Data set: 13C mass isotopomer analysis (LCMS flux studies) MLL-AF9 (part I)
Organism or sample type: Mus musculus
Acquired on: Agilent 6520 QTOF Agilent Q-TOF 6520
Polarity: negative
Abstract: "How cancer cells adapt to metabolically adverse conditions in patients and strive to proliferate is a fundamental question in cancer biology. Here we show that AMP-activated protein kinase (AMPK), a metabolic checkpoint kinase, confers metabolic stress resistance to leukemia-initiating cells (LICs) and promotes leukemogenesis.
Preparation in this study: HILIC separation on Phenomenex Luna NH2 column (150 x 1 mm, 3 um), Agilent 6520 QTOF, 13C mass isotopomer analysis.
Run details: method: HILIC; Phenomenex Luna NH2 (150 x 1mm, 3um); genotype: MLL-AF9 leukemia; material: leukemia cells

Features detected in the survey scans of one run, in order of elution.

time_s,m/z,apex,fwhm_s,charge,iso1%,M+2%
914,530.066,1.6e3,6,-,-,-
915,321.049,5.7e3,8,-,-,-
915,211.000,5.7e3,10,-,-,-
915,489.040,5.4e3,8,1,18,-
915,459.027,3.8e3,7,-,-,-
915,286.968,3.6e3,8,-,-,-
915,399.017,2.9e3,6,-,-,-
915,263.010,2.0e3,10,-,-,-
915,367.006,2.0e3,8,-,-,-
915,405.030,1.7e3,13,-,-,-
915,305.047,1.4e3,9,-,-,-
915,392.940,1.2e3,7,-,-,-
915,579.076,1.2e3,10,-,-,-
916,366.926,4.2e3,5,1,23,-
916,336.999,3.8e3,10,-,-,-
916,549.061,2.3e3,8,-,-,-
916,197.958,2.0e3,8,-,-,-
916,168.043,1.9e3,26,-,-,-
916,192.963,1.7e3,4,-,-,-
916,676.313,1.4e3,8,-,-,-
916,171.136,1.3e3,14,-,-,-
916,365.930,1.3e3,7,-,-,-
916,260.917,1.2e3,25,-,-,-
916,1173.580,1.2e3,8,-,-,-
917,168.990,6.1e3,21,-,-,-
917,519.058,4.9e3,7,-,-,-
917,198.997,4.7e3,10,-,-,-
917,675.315,3.7e3,9,2,76,-
917,481.048,3.3e3,6,-,-,-
917,264.018,2.5e3,7,-,-,-
917,429.019,2.1e3,9,-,-,-
917,414.976,1.5e3,9,-,-,-
917,300.979,1.4e3,10,-,-,-
918,316.980,5.6e3,9,-,-,-
918,465.161,1.5e3,12,-,-,-
918,258.038,1.2e3,6,-,-,-
918,521.102,1.2e3,4,-,-,-
919,275.088,4.9e3,7,-,-,-
919,208.933,4.7e3,11,-,-,-
919,330.916,2.7e3,11,-,-,-
